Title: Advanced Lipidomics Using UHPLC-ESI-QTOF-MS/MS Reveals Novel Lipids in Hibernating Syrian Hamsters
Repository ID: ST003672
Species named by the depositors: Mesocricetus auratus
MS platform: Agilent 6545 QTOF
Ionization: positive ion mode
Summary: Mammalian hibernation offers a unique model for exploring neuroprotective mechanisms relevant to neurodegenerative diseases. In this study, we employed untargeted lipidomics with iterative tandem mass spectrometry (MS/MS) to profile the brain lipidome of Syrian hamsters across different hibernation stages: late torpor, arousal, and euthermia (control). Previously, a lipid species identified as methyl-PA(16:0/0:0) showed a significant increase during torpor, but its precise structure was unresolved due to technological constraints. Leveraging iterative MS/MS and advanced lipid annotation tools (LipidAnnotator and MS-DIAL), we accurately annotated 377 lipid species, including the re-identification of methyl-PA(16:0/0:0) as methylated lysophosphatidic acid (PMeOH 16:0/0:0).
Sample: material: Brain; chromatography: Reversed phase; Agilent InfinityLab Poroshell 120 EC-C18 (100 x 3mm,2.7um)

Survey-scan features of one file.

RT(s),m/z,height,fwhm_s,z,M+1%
225,629.195,5.1e3,3,1,58
225,628.194,7.1e3,3,-,-
225,669.221,4.4e3,3,1,63
226,688.455,3.5e3,3,1,48
231,328.321,5.2e3,4,1,20
233,646.408,3.5e3,3,1,32
234,466.329,5.1e3,4,1,28
234,809.573,3.8e3,11,-,-
235,244.191,2.2e3,4,-,-
235,228.196,9.0e3,3,1,14
236,444.380,1.2e5,3,1,24
236,408.308,4.0e3,4,-,-
236,824.565,9.4e3,4,1,51
238,792.574,6.7e3,7,1,49
239,808.569,8.4e3,11,-,-
240,830.551,2.4e3,10,1,44
240,587.426,2.4e3,4,1,28
242,457.328,3.4e3,4,1,27
243,399.369,5.1e3,3,1,22
244,790.558,4.5e3,6,-,-
248,428.388,3.2e3,6,1,36
249,394.345,3.4e3,5,1,25
249,793.577,2.7e3,5,-,-
252,381.297,3.2e3,4,1,24
252,536.371,2.6e3,3,1,29
258,497.395,4.1e3,4,1,31
258,702.213,5.2e3,4,1,68
258,439.342,3.8e3,5,1,26
258,743.240,3.1e3,4,1,55
260,341.305,3.2e3,5,1,32
260,381.298,2.0e4,5,1,21
260,359.316,1.0e4,5,1,23
260,391.284,8.8e3,6,1,30
260,376.342,3.6e3,5,1,36
260,149.023,2.4e3,7,1,14
260,783.663,2.3e3,5,1,52
260,474.379,2.1e3,5,-,-
260,747.592,2.1e3,4,1,48
262,385.347,9.8e3,5,1,28
262,395.305,3.2e3,10,1,22
